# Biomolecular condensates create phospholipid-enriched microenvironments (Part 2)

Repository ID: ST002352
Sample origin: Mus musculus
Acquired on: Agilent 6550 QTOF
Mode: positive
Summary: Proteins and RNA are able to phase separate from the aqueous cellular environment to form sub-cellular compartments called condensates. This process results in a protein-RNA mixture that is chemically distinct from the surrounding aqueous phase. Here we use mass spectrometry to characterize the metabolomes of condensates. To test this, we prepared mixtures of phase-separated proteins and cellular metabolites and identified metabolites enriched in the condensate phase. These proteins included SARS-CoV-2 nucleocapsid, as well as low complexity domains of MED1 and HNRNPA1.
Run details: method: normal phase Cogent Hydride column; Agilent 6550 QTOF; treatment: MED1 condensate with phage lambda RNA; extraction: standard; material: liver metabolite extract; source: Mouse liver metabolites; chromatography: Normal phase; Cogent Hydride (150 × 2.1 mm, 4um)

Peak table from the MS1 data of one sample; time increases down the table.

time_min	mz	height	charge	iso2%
0.12	323.3	2.2e3	-	-
0.15	119.1	1.1e3	-	-
0.15	430.4	8.9e2	-	-
0.15	458.4	7.7e2	-	-
0.17	415.4	7.3e2	-	-
0.17	259.2	5.7e2	-	-
0.19	130.2	1.9e3	-	-
0.19	351.3	1.1e3	-	-
0.20	314.3	7.1e3	-	-
0.20	426.4	3.0e3	-	-
0.20	281.3	2.6e3	-	-
0.20	340.3	1.7e3	-	-
0.20	363.3	1.3e3	-	-
0.20	385.4	1.2e3	-	-
0.20	567.5	1.2e3	-	-
0.20	226.2	9.7e2	-	-
0.20	421.4	9.3e2	-	-
0.20	528.5	8.0e2	-	-
0.20	245.2	7.8e2	-	-
0.20	301.3	6.8e2	-	-
0.22	43.0	8.0e2	-	-
0.23	253.2	2.5e3	-	-
0.23	172.1	1.0e3	-	-
0.23	232.2	8.9e2	-	-
0.25	414.4	1.7e3	-	-
0.25	365.3	1.5e3	-	-
0.25	287.2	1.4e3	-	-
0.25	151.1	1.2e3	-	-
0.25	263.2	7.6e2	-	-
0.25	539.5	6.7e2	-	-
0.25	197.2	6.6e2	-	-
0.27	155.1	3.6e3	-	-
0.27	130.2	3.1e3	-	-
0.27	181.1	2.7e3	-	-
0.27	271.2	2.0e3	-	-
0.27	402.3	1.4e3	-	-
0.27	190.1	1.1e3	-	-
0.27	250.2	9.3e2	-	-
0.27	373.3	8.4e2	-	-
0.27	289.2	8.0e2	-	-
